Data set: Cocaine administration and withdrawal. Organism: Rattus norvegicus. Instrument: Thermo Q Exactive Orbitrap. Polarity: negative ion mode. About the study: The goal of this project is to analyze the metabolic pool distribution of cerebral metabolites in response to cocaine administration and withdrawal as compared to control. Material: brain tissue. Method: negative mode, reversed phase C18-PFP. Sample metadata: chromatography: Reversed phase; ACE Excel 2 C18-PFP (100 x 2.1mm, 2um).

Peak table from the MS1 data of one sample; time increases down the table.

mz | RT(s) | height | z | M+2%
992.9 | 356 | 9.1e3 | - | -
757.5 | 356 | 9.1e3 | - | -
444.4 | 356 | 8.5e3 | - | -
578.5 | 356 | 8.5e3 | - | -
310.5 | 356 | 8.3e3 | - | -
590.8 | 356 | 7.3e3 | - | -
699.6 | 356 | 6.0e3 | - | -
123.0 | 356 | 5.7e3 | - | -
505.6 | 356 | 5.6e3 | - | -
890.3 | 356 | 2.8e4 | - | -
433.4 | 356 | 1.9e4 | - | -
352.4 | 356 | 1.7e4 | - | -
975.0 | 356 | 1.6e4 | - | -
860.5 | 356 | 1.6e4 | - | -
916.9 | 356 | 1.6e4 | 1 | -
733.1 | 356 | 1.2e4 | - | -
888.0 | 356 | 7.7e3 | - | -
543.2 | 356 | 6.6e3 | - | -
512.3 | 356 | 6.5e3 | - | -
848.8 | 356 | 6.2e3 | - | -
587.5 | 356 | 5.8e3 | - | -
885.1 | 357 | 2.1e4 | - | -
541.8 | 357 | 2.1e4 | - | -
837.4 | 357 | 1.6e4 | - | -
629.7 | 357 | 1.4e4 | - | -
786.8 | 357 | 1.2e4 | - | -
732.6 | 357 | 1.2e4 | - | -
555.7 | 357 | 1.1e4 | - | -
913.6 | 357 | 9.4e3 | - | -
711.5 | 357 | 7.9e3 | - | -
533.5 | 357 | 6.5e3 | - | -
838.2 | 357 | 3.2e4 | - | -
742.8 | 357 | 3.2e4 | - | -
681.5 | 357 | 2.0e4 | - | -
373.4 | 357 | 1.3e4 | - | -
943.9 | 357 | 1.2e4 | - | -
406.4 | 357 | 1.0e4 | - | -
183.1 | 357 | 7.5e3 | - | -
864.7 | 357 | 7.3e3 | - | -
638.7 | 357 | 7.1e3 | - | -
826.8 | 357 | 6.7e3 | - | -
437.3 | 357 | 6.2e3 | - | -
299.3 | 358 | 2.2e4 | - | -
422.1 | 358 | 2.1e4 | - | -
627.5 | 358 | 1.0e4 | - | -
628.6 | 358 | 9.6e3 | - | -
398.5 | 358 | 9.0e3 | - | -
983.4 | 358 | 8.0e3 | - | -
640.7 | 358 | 7.0e3 | - | -
223.2 | 358 | 5.8e3 | - | -
671.3 | 358 | 1.7e4 | - | -
726.6 | 358 | 1.6e4 | - | -
408.4 | 358 | 1.5e4 | - | -
405.4 | 358 | 1.4e4 | - | -
426.9 | 358 | 1.3e4 | - | -
744.6 | 358 | 1.0e4 | - | -
865.4 | 358 | 9.4e3 | - | -
441.4 | 358 | 9.1e3 | - | -
430.5 | 358 | 7.5e3 | - | -
806.9 | 358 | 7.5e3 | - | -
495.5 | 358 | 7.1e3 | - | -
407.3 | 358 | 6.8e3 | - | -
201.1 | 358 | 6.5e3 | - | -
374.4 | 358 | 5.8e3 | - | -
950.7 | 358 | 2.3e4 | - | -
419.6 | 358 | 1.6e4 | - | -
852.0 | 358 | 1.6e4 | - | -
724.4 | 358 | 1.3e4 | 1 | -
987.9 | 358 | 1.1e4 | - | -
721.6 | 358 | 9.7e3 | - | -
382.8 | 358 | 8.5e3 | - | -
602.6 | 358 | 6.5e3 | - | -
703.2 | 358 | 6.3e3 | - | -
389.4 | 358 | 6.2e3 | - | -
598.3 | 358 | 5.7e3 | - | -
976.3 | 359 | 2.9e4 | 1 | -
662.7 | 359 | 2.6e4 | - | -
764.6 | 359 | 1.5e4 | - | -
566.5 | 359 | 1.3e4 | - | -
816.7 | 359 | 1.1e4 | - | -
939.1 | 359 | 1.1e4 | - | -
356.3 | 359 | 1.1e4 | - | -
972.9 | 359 | 9.6e3 | - | -
987.5 | 359 | 9.3e3 | - | -
261.2 | 359 | 6.6e3 | - | -
687.9 | 359 | 6.3e3 | - | -
620.5 | 359 | 6.0e3 | - | -
955.5 | 359 | 5.6e3 | - | -
428.2 | 359 | 2.7e4 | - | -
355.5 | 359 | 2.3e4 | - | -
309.4 | 359 | 2.2e4 | - | -
953.8 | 359 | 2.0e4 | - | -
665.7 | 359 | 1.4e4 | - | -
310.7 | 359 | 1.0e4 | - | -
435.4 | 359 | 9.4e3 | - | -
836.9 | 359 | 8.4e3 | - | -
753.2 | 359 | 7.5e3 | - | -
493.5 | 359 | 5.8e3 | - | -
762.6 | 360 | 3.2e4 | - | -
966.8 | 360 | 2.3e4 | - | -
